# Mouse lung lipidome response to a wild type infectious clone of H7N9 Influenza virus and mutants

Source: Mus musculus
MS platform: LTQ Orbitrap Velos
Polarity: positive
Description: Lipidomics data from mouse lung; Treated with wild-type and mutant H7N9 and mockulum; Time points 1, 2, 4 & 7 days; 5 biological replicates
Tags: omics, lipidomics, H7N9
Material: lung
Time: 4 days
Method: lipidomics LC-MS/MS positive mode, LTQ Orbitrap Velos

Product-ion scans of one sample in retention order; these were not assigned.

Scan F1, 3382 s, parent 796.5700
MZ	Relative intensity
655.5864	100
654.6315	15
653.6216	7
627.5564	15
183.9865	18

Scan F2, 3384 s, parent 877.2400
MZ	Relative intensity
860.8262	17
859.8480	90
858.7476	69
841.5582	11
834.6849	24
831.8038	15
818.6505	44
817.6434	100
816.5498	43
813.9982	14
772.4668	19
760.7101	19
693.9962	14
692.7345	16
691.7676	11
603.5549	11
561.2874	19
560.3890	44
534.3653	29
506.5225	13
505.4860	14
504.5166	85
479.5081	18
478.4212	54
476.3388	12
429.2741	13
299.9823	75
221.0481	12

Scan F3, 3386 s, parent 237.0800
MZ	Relative intensity
237.0831	14
195.0364	100
134.9790	8
116.9684	55

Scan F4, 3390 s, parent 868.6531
MZ	Relative intensity
850.7845	17
810.6898	100
809.5199	13
808.6837	12
727.8400	11
683.7013	41
627.5868	4
584.2946	6

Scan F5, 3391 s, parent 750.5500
MZ	Relative intensity
732.5916	31
626.5848	11
609.5500	11
392.1962	6
390.3099	85
387.2784	44
365.1934	6
364.2628	100
361.2737	15
185.0540	11
184.0225	42

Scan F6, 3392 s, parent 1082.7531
MZ	Relative intensity
1064.8860	10
1064.2485	4
920.7681	26
758.7467	18
757.9349	5
596.6208	100
578.6894	18

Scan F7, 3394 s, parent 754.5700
MZ	Relative intensity
736.5523	5
695.5497	7
695.4512	32
571.4692	74
549.4857	27
439.2246	6
391.3122	70
390.3090	100
389.3053	53
366.2693	7
365.2641	18
364.2630	12
267.2874	8
266.2855	6
184.0734	16
146.9818	59
121.1017	5
95.0853	6

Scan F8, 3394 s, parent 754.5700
MZ	Relative intensity
736.6050	41
695.5193	40
613.5985	31
571.4868	5
391.2823	40
390.2734	49
389.2539	25
366.2141	47
365.2479	100
364.2461	80

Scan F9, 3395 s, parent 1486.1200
MZ	Relative intensity
1468.1052	10
1458.3506	9
1443.1105	7
1427.2699	22
1383.0853	10
1232.1143	6
934.9272	6
859.5884	22
858.7009	6
796.6467	8
783.8512	7
766.7137	18
764.3429	11
763.5948	6
761.0317	8
752.6338	29
751.7372	47
750.5789	100
749.7354	11
740.7408	6
737.6731	19
736.6943	38
735.6833	31
734.6118	6
627.6946	8
614.2683	6
599.7000	9
577.4685	13

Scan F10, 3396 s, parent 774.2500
MZ	Relative intensity
756.5974	5
732.2798	4
731.5348	100
651.5858	9
650.5862	9
649.5925	17
633.5901	14
509.3221	4
390.2906	18
386.2591	8
385.2871	6
184.0210	17

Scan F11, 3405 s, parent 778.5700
MZ	Relative intensity
760.5830	51
759.6655	6
637.5686	16
394.2730	49
393.2626	100
392.3076	67
390.2836	70
389.3423	27
387.2789	24
386.2727	34
385.2596	16
184.0073	8

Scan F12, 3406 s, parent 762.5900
MZ	Relative intensity
186.0115	11
184.9985	29
184.0403	100
